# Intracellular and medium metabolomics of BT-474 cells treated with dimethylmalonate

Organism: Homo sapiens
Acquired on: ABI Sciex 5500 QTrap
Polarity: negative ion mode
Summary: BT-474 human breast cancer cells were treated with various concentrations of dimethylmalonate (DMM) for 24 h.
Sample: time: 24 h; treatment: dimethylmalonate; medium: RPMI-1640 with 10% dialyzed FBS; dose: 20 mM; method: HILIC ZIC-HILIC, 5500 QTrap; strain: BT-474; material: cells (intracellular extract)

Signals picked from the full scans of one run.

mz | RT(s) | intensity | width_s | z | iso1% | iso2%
253.217 | 45 | 1.7e3 | 4 | - | - | -
269.249 | 87 | 2.2e4 | 21 | - | - | -
253.217 | 90 | 1.1e5 | 18 | - | - | -
255.230 | 94 | 6.3e5 | 18 | - | - | -
227.202 | 95 | 3.5e4 | 10 | - | - | -
78.960 | 96 | 1.3e4 | 6 | - | - | -
78.960 | 96 | 1.1e4 | 7 | - | - | -
78.960 | 96 | 5.7e3 | 6 | - | - | -
93.035 | 97 | 7.2e5 | 5 | - | - | -
195.045 | 97 | 4.3e5 | 5 | - | - | -
88.052 | 98 | 4.2e4 | 14 | - | - | -
78.960 | 121 | 6.2e2 | 6 | - | - | -
93.035 | 164 | 3.6e6 | 4 | - | - | -
195.045 | 164 | 2.4e6 | 4 | - | - | -
73.030 | 167 | 1.1e7 | 5 | - | - | -
88.052 | 167 | 2.1e5 | 5 | - | - | -
78.960 | 167 | 1.6e4 | 7 | - | - | -
78.960 | 168 | 1.9e4 | 6 | - | - | -
78.960 | 171 | 1.1e4 | 12 | - | - | -
71.014 | 182 | 1.4e5 | 23 | - | - | -
87.009 | 183 | 9.2e4 | 21 | - | - | -
78.960 | 195 | 1.9e3 | 10 | - | - | -
59.014 | 199 | 7.0e5 | 120 | - | - | -
78.960 | 204 | 1.0e3 | 6 | - | - | -
78.960 | 212 | 1.5e3 | 7 | - | - | -
78.960 | 220 | 1.2e3 | 7 | - | - | -
44.998 | 224 | 7.7e5 | 120 | - | - | -
78.960 | 225 | 5.4e2 | 6 | - | - | -
87.009 | 226 | 9.8e2 | 8 | - | - | -
147.045 | 231 | 5.3e6 | 19 | - | - | -
87.009 | 235 | 1.3e3 | 4 | - | - | -
78.960 | 240 | 7.8e2 | 4 | - | - | -
78.960 | 254 | 9.8e2 | 6 | - | - | -
78.960 | 255 | 9.2e2 | 8 | - | - | -
78.960 | 258 | 1.4e3 | 3 | - | - | -
88.040 | 266 | 4.1e4 | 5 | - | - | -
78.960 | 269 | 7.8e2 | 3 | - | - | -
408.011 | 270 | 1.7e3 | 6 | - | - | -
78.960 | 271 | 1.6e4 | 3 | - | - | -
408.011 | 279 | 8.0e3 | 6 | - | - | -
408.011 | 282 | 1.9e4 | 4 | - | - | -
78.960 | 284 | 5.4e4 | 10 | - | - | -
408.011 | 284 | 2.0e4 | 10 | - | - | -
78.960 | 290 | 1.4e4 | 3 | - | - | -
78.960 | 299 | 2.6e5 | 5 | - | - | -
408.011 | 300 | 1.8e4 | 5 | - | - | -
78.960 | 301 | 3.4e5 | 7 | - | - | -
408.011 | 302 | 2.5e4 | 6 | - | - | -
78.960 | 307 | 2.2e5 | 5 | - | - | -
408.011 | 307 | 4.1e3 | 7 | - | - | -
87.009 | 315 | 6.4e4 | 21 | - | - | -
408.011 | 326 | 6.8e3 | 6 | - | - | -
78.960 | 327 | 2.3e4 | 5 | - | - | -
78.960 | 328 | 4.5e4 | 4 | - | - | -
408.011 | 328 | 1.5e4 | 7 | - | - | -
78.960 | 329 | 4.8e4 | 4 | - | - | -
78.960 | 332 | 1.6e5 | 4 | - | - | -
78.960 | 334 | 2.5e5 | 4 | - | - | -
408.011 | 334 | 8.7e4 | 4 | - | - | -
78.960 | 336 | 2.6e5 | 7 | - | - | -
408.011 | 336 | 1.1e5 | 7 | - | - | -
408.011 | 337 | 1.2e5 | 4 | - | - | -
272.900 | 337 | 1.2e3 | 8 | - | - | -
408.011 | 339 | 9.8e4 | 3 | - | - | -
78.960 | 341 | 1.7e5 | 4 | - | - | -
79.957 | 341 | 1.0e3 | 13 | - | - | -
78.960 | 342 | 1.2e5 | 3 | - | - | -
78.960 | 344 | 5.9e4 | 4 | - | - | -
408.011 | 345 | 1.7e4 | 3 | - | - | -
78.960 | 348 | 1.9e4 | 4 | - | - | -
408.011 | 348 | 5.7e3 | 6 | - | - | -
78.960 | 351 | 1.1e4 | 4 | - | - | -
408.011 | 355 | 2.9e3 | 3 | - | - | -
78.960 | 356 | 7.5e3 | 7 | - | - | -
78.960 | 358 | 7.5e3 | 5 | - | - | -
408.011 | 358 | 2.5e3 | 5 | - | - | -
408.011 | 359 | 3.0e3 | 6 | - | - | -
78.960 | 360 | 8.4e3 | 7 | - | - | -
78.960 | 365 | 4.4e3 | 7 | - | - | -
79.957 | 367 | 2.8e3 | 9 | - | - | -
272.900 | 368 | 9.0e5 | 10 | - | - | -
88.040 | 368 | 4.3e5 | 6 | - | - | -
78.960 | 370 | 4.3e4 | 7 | - | - | -
408.011 | 371 | 1.9e3 | 9 | - | - | -
120.012 | 373 | 6.1e4 | 12 | - | - | -
78.960 | 373 | 3.6e4 | 6 | - | - | -
88.040 | 374 | 3.9e6 | 5 | - | - | -
78.960 | 374 | 1.5e4 | 7 | - | - | -
408.011 | 376 | 3.1e4 | 4 | - | - | -
73.033 | 377 | 8.3e4 | 13 | - | - | -
88.040 | 378 | 5.3e6 | 10 | - | - | -
87.009 | 378 | 9.5e3 | 17 | - | - | -
408.011 | 378 | 1.7e3 | 7 | - | - | -
78.960 | 379 | 1.6e5 | 5 | - | - | -
78.960 | 381 | 2.1e5 | 7 | - | - | -
408.011 | 381 | 7.2e4 | 11 | - | - | -
102.056 | 384 | 8.3e6 | 11 | - | - | -
408.011 | 384 | 6.9e4 | 7 | - | - | -
128.035 | 385 | 3.1e6 | 10 | - | - | -
78.960 | 388 | 1.7e5 | 7 | - | - | -
79.957 | 389 | 1.0e7 | 11 | - | - | -
78.960 | 391 | 4.0e4 | 5 | - | - | -
115.004 | 396 | 1.0e6 | 11 | - | - | -
408.011 | 398 | 3.1e3 | 5 | - | - | -
88.040 | 399 | 3.5e6 | 9 | - | - | -
78.960 | 399 | 5.9e2 | 12 | - | - | -
88.040 | 401 | 3.8e6 | 10 | - | - | -
87.009 | 401 | 2.8e4 | 11 | - | - | -
78.960 | 401 | 3.2e3 | 6 | - | - | -
408.011 | 402 | 2.2e3 | 9 | - | - | -
73.033 | 414 | 7.0e6 | 12 | - | - | -
99.009 | 414 | 1.1e6 | 11 | - | - | -
78.960 | 414 | 3.0e3 | 8 | - | - | -
71.014 | 417 | 2.0e4 | 5 | - | - | -
78.960 | 417 | 3.7e3 | 5 | - | - | -
78.960 | 417 | 3.4e3 | 5 | - | - | -
408.011 | 417 | 1.3e3 | 12 | - | - | -
88.040 | 421 | 6.4e4 | 6 | - | - | -
115.004 | 430 | 1.8e4 | 6 | - | - | -
120.012 | 433 | 9.8e5 | 9 | - | - | -
74.007 | 433 | 2.8e5 | 9 | - | - | -
78.960 | 433 | 4.5e3 | 11 | - | - | -
408.011 | 434 | 1.2e3 | 10 | - | - | -
78.960 | 435 | 3.0e3 | 6 | - | - | -
408.011 | 436 | 1.6e3 | 6 | - | - | -
78.960 | 437 | 3.7e3 | 16 | - | - | -
115.004 | 449 | 5.9e5 | 10 | - | - | -
71.014 | 449 | 2.1e5 | 10 | - | - | -
78.960 | 449 | 2.4e3 | 6 | - | - | -
71.014 | 451 | 6.7e4 | 22 | - | - | -
78.960 | 451 | 2.5e3 | 6 | - | - | -
78.960 | 454 | 2.6e3 | 10 | - | - | -
408.011 | 454 | 1.8e3 | 5 | - | - | -
408.011 | 457 | 3.7e3 | 8 | - | - | -
78.960 | 468 | 1.3e3 | 12 | - | - | -
408.011 | 478 | 1.5e4 | 8 | - | - | -
78.960 | 478 | 2.6e3 | 5 | - | - | -
408.011 | 480 | 1.6e4 | 5 | - | - | -
426.020 | 480 | 9.3e3 | 12 | - | - | -
78.960 | 480 | 3.0e3 | 9 | - | - | -
78.960 | 486 | 2.9e3 | 9 | - | - | -
71.014 | 497 | 5.1e4 | 28 | - | - | -
78.960 | 497 | 2.0e3 | 10 | - | - | -
408.011 | 503 | 4.1e2 | 7 | - | - | -
74.007 | 519 | 7.2e2 | 6 | - | - | -
408.011 | 522 | 1.3e2 | 10 | - | - | -
78.960 | 523 | 1.2e3 | 4 | - | - | -
111.009 | 525 | 2.4e6 | 33 | - | - | -
173.009 | 527 | 1.9e5 | 33 | - | - | -
78.960 | 531 | 1.2e3 | 8 | - | - | -
408.011 | 536 | 2.0e2 | 5 | - | - | -
78.960 | 539 | 1.1e3 | 8 | - | - | -
78.960 | 544 | 9.6e2 | 9 | - | - | -
78.960 | 555 | 1.8e3 | 3 | - | - | -
78.960 | 587 | 6.7e2 | 4 | - | - | -
131.083 | 767 | 9.7e6 | 22 | - | - | -
156.078 | 767 | 9.3e5 | 18 | - | - | -
111.009 | 905 | 9.5e3 | 24 | - | - | -
173.009 | 915 | 4.9e3 | 19 | - | - | -
